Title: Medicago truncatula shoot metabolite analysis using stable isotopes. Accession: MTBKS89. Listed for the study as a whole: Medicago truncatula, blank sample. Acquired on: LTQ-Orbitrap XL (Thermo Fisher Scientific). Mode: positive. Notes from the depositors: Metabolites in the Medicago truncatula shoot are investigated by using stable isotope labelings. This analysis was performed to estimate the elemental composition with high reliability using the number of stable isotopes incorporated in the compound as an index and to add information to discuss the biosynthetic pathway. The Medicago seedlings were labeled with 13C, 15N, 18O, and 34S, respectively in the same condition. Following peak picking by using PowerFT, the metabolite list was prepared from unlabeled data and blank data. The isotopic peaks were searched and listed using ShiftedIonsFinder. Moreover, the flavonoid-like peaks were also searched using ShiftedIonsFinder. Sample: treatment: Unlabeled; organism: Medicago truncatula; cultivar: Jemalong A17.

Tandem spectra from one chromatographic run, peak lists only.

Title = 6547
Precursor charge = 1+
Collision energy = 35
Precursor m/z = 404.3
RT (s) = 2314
ProductMz,Int.
323.3,0.04
341.3,1.00
358.5,0.05
359.2,0.18
$$$$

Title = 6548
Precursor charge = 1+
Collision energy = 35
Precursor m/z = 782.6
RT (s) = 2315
ProductMz,Int.
483.2,0.03
502.5,0.26
520.4,0.17
597.8,0.05
598.7,0.16
599.5,0.11
700.9,0.03
718.3,0.06
721.5,0.10
722.4,1.00
723.6,0.32
737.1,0.03
$$$$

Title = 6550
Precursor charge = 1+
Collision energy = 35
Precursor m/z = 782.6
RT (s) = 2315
ProductMz,Int.
304.4,0.18
401.4,0.12
502.3,0.52
503.5,1.00
507.0,0.31
520.3,0.46
521.6,0.23
553.4,0.12
565.5,0.13
576.8,0.19
586.4,0.46
590.4,0.14
600.1,0.33
611.9,0.16
639.5,0.16
640.4,0.40
642.5,0.15
653.4,0.14
655.7,0.19
698.5,0.26
709.4,0.21
719.0,0.22
723.5,0.60
724.6,0.65
733.9,0.21
737.5,0.13
747.2,0.21
765.5,0.88
$$$$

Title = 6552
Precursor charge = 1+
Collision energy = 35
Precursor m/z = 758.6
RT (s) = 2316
ProductMz,Int.
599.5,1.00
600.6,0.40
601.6,0.09
695.3,0.03
711.4,0.06
$$$$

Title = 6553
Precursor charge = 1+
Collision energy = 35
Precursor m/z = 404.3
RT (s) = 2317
ProductMz,Int.
323.2,0.04
341.3,1.00
359.1,0.24
$$$$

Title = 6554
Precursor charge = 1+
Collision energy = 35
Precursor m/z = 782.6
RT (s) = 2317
ProductMz,Int.
502.4,0.17
520.4,0.12
584.8,0.03
597.8,0.05
598.6,0.20
599.5,0.08
606.6,0.03
696.8,0.05
721.8,0.19
722.5,1.00
723.4,0.20
$$$$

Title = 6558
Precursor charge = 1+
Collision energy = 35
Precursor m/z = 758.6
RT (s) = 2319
ProductMz,Int.
599.5,1.00
600.5,0.38
601.5,0.10
711.1,0.05
712.3,0.03
$$$$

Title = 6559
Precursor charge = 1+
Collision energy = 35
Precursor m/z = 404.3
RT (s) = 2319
ProductMz,Int.
323.3,0.04
341.3,1.00
359.1,0.24
$$$$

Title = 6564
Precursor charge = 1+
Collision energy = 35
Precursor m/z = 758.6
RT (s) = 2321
ProductMz,Int.
599.5,1.00
600.6,0.40
601.5,0.09
710.9,0.04
$$$$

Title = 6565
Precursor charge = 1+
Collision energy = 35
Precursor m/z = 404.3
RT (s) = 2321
ProductMz,Int.
323.4,0.04
341.2,1.00
358.6,0.04
359.3,0.18
$$$$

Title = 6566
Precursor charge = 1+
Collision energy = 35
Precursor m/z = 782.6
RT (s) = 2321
ProductMz,Int.
471.4,0.04
501.9,0.05
502.5,0.25
520.4,0.08
598.6,0.11
599.5,0.06
714.9,0.03
721.2,0.09
722.4,1.00
723.6,0.45
737.9,0.05
764.4,0.03
$$$$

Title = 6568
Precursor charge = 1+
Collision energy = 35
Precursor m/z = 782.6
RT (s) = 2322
ProductMz,Int.
461.3,0.37
495.3,0.27
502.4,0.72
503.5,0.74
513.7,0.18
520.6,0.55
521.6,0.61
539.4,0.15
586.1,0.34
586.9,0.18
598.4,0.14
608.9,0.18
609.5,0.17
611.6,0.18
621.7,0.28
631.1,0.17
633.3,0.24
671.5,0.29
697.8,0.20
720.6,0.19
722.5,0.19
723.6,1.00
724.6,0.43
727.4,0.15
737.5,0.38
738.4,0.28
739.1,0.21
765.3,0.55
$$$$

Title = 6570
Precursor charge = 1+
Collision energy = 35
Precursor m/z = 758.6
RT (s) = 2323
ProductMz,Int.
599.5,1.00
600.6,0.36
601.5,0.10
711.2,0.04
712.2,0.03
713.2,0.03
$$$$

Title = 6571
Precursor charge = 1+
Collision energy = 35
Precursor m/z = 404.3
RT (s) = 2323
ProductMz,Int.
323.3,0.04
341.3,1.00
358.6,0.05
359.2,0.18
$$$$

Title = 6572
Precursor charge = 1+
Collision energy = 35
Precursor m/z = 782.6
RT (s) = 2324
ProductMz,Int.
502.4,0.15
520.5,0.09
562.5,0.04
597.7,0.07
598.6,0.14
599.6,0.06
697.2,0.04
721.7,0.19
722.5,1.00
723.6,0.45
763.5,0.05
764.4,0.04
$$$$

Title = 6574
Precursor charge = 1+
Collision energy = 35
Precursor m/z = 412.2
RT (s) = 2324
ProductMz,Int.
235.1,0.09
349.3,1.00
367.2,0.11
$$$$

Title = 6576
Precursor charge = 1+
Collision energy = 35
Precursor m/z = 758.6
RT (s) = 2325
ProductMz,Int.
599.5,1.00
600.5,0.38
601.6,0.07
711.4,0.06
$$$$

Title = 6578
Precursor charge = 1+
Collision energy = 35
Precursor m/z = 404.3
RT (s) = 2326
ProductMz,Int.
323.4,0.04
341.3,1.00
358.7,0.06
359.3,0.16
$$$$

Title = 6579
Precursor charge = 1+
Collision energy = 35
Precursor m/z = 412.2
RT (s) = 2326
ProductMz,Int.
235.0,0.10
349.2,1.00
367.1,0.13
$$$$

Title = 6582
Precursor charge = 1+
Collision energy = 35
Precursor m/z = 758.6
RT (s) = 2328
ProductMz,Int.
599.5,1.00
600.5,0.44
601.6,0.05
711.3,0.04
712.2,0.03
$$$$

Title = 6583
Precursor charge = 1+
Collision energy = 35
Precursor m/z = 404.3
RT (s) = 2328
ProductMz,Int.
323.4,0.05
341.2,1.00
359.2,0.20
$$$$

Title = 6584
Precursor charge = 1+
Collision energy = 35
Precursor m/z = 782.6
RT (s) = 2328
ProductMz,Int.
502.5,0.12
520.5,0.09
526.7,0.10
585.5,0.04
597.7,0.07
598.8,0.05
599.7,0.04
619.8,0.03
719.6,0.04
722.3,1.00
723.4,0.51
753.9,0.03
764.5,0.04
782.3,0.03
$$$$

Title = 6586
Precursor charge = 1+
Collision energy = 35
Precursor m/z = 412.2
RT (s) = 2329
ProductMz,Int.
149.1,0.03
235.2,0.09
349.2,1.00
367.1,0.13
$$$$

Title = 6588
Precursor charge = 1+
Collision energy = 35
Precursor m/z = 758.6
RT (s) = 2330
ProductMz,Int.
599.5,1.00
600.6,0.39
601.5,0.10
710.8,0.04
711.5,0.04
$$$$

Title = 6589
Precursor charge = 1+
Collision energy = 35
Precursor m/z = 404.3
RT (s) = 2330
ProductMz,Int.
323.3,0.04
341.3,1.00
358.4,0.04
359.3,0.19
$$$$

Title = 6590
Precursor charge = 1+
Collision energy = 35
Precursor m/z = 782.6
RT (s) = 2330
ProductMz,Int.
502.4,0.27
520.5,0.09
598.5,0.12
599.5,0.11
639.4,0.07
722.4,1.00
723.4,0.42
736.1,0.07
764.5,0.09
$$$$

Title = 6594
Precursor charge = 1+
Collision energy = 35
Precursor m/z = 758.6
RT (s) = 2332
ProductMz,Int.
599.5,1.00
600.5,0.44
601.6,0.09
711.4,0.06
$$$$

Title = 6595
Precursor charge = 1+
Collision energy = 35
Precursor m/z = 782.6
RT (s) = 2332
ProductMz,Int.
502.4,0.21
520.4,0.15
597.6,0.03
598.5,0.16
599.4,0.09
722.4,1.00
723.5,0.44
736.8,0.07
$$$$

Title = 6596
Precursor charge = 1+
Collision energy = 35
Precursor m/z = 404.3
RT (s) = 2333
ProductMz,Int.
323.3,0.03
341.2,1.00
359.1,0.23
$$$$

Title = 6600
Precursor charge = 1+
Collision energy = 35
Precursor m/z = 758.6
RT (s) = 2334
ProductMz,Int.
599.5,1.00
600.5,0.45
601.6,0.10
711.3,0.08
712.6,0.04
713.4,0.03
$$$$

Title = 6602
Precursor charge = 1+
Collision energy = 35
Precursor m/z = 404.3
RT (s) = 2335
ProductMz,Int.
323.3,0.04
341.3,1.00
358.5,0.03
359.2,0.19
$$$$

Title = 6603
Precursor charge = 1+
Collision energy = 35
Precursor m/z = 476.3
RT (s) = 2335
ProductMz,Int.
261.3,0.05
335.3,0.69
415.2,0.08
458.3,1.00
$$$$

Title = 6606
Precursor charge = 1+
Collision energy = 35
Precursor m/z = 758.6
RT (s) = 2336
ProductMz,Int.
599.5,1.00
600.6,0.53
601.6,0.08
711.0,0.04
711.9,0.04
713.1,0.04
$$$$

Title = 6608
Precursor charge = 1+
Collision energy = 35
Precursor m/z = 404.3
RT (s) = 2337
ProductMz,Int.
323.3,0.04
341.3,1.00
358.6,0.04
359.3,0.18
$$$$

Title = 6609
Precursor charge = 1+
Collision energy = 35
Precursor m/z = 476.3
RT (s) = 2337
ProductMz,Int.
261.2,0.05
335.4,0.68
415.2,0.08
458.3,1.00
$$$$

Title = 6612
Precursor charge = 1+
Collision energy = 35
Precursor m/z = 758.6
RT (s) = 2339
ProductMz,Int.
599.5,1.00
600.5,0.37
601.6,0.07
711.4,0.03
712.3,0.05
$$$$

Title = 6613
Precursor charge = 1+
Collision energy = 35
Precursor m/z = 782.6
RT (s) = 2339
ProductMz,Int.
466.4,0.05
502.5,0.28
520.5,0.13
585.7,0.03
597.8,0.04
598.7,0.18
599.7,0.08
721.3,0.06
721.9,0.11
722.5,1.00
723.4,0.41
736.2,0.04
763.4,0.04
764.7,0.04
$$$$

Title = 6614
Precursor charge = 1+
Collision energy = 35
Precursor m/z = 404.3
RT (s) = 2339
ProductMz,Int.
323.3,0.04
341.2,1.00
359.1,0.23
$$$$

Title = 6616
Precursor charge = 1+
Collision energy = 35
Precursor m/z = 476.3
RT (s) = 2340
ProductMz,Int.
261.3,0.04
335.4,0.72
415.3,0.12
458.2,1.00
$$$$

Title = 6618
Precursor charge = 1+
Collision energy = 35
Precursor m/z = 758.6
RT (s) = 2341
ProductMz,Int.
599.5,1.00
600.6,0.46
601.6,0.12
711.2,0.04
712.2,0.05
$$$$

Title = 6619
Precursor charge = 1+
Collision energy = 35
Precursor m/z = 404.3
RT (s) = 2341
ProductMz,Int.
323.3,0.04
341.3,1.00
359.2,0.23
$$$$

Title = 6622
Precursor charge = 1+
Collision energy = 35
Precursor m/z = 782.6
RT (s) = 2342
ProductMz,Int.
379.5,0.12
383.2,0.14
409.4,0.09
429.6,0.14
437.3,0.11
455.4,0.15
461.3,0.29
465.4,0.12
491.4,0.11
502.4,0.68
503.4,0.42
520.5,0.59
521.3,0.27
579.3,0.19
585.6,0.27
586.4,0.20
598.7,0.22
600.7,0.16
667.3,0.11
689.9,0.10
715.3,0.13
722.6,0.14
723.5,0.74
724.4,1.00
737.1,0.11
738.5,0.10
761.2,0.09
765.5,0.40
$$$$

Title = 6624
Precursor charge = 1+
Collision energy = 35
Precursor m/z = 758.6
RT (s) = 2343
ProductMz,Int.
599.5,1.00
600.6,0.51
601.5,0.12
711.2,0.07
713.1,0.04
740.2,0.05
$$$$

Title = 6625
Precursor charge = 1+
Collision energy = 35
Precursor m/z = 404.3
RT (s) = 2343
ProductMz,Int.
323.3,0.04
341.3,1.00
358.5,0.03
359.2,0.18
$$$$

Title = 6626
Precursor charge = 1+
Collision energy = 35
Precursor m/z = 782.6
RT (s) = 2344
ProductMz,Int.
351.3,0.09
370.2,0.05
502.3,0.23
507.6,0.07
520.3,0.17
586.0,0.04
589.5,0.03
598.5,0.21
599.5,0.04
696.8,0.04
697.6,0.06
718.9,0.03
721.6,0.20
722.4,1.00
723.5,0.41
736.1,0.03
736.7,0.04
763.7,0.03
$$$$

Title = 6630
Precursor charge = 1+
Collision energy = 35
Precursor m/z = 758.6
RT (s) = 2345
ProductMz,Int.
599.5,1.00
600.5,0.49
601.5,0.09
711.4,0.04
712.3,0.04
$$$$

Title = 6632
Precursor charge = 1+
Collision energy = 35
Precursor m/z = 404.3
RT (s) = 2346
ProductMz,Int.
323.3,0.04
341.3,1.00
358.6,0.05
359.2,0.18
$$$$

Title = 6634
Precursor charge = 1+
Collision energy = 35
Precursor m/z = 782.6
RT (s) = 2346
ProductMz,Int.
371.4,0.16
423.4,0.23
461.6,0.28
469.1,0.14
494.3,0.22
501.0,0.19
502.5,0.28
503.3,1.00
520.4,0.79
521.4,0.65
529.3,0.25
586.7,0.36
600.4,0.17
610.9,0.19
611.6,0.40
614.7,0.19
619.8,0.31
626.6,0.52
629.9,0.25
667.7,0.21
671.6,0.22
685.6,0.40
724.0,0.58
725.0,1.00
727.6,0.26
739.5,0.24
755.4,0.17
765.3,0.20
$$$$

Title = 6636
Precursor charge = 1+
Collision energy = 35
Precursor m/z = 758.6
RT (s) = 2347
ProductMz,Int.
599.5,1.00
600.5,0.38
601.5,0.10
711.2,0.06
712.3,0.04
740.4,0.04
$$$$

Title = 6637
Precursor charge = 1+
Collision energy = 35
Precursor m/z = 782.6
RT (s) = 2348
ProductMz,Int.
349.4,0.03
502.4,0.17
520.3,0.15
557.4,0.05
579.3,0.06
584.8,0.04
585.8,0.04
597.8,0.09
598.6,0.07
599.6,0.12
657.6,0.04
670.4,0.06
701.2,0.06
722.3,1.00
723.5,0.39
736.0,0.06
$$$$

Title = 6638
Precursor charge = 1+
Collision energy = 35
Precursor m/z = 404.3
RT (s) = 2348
ProductMz,Int.
323.4,0.04
341.3,1.00
359.2,0.18
$$$$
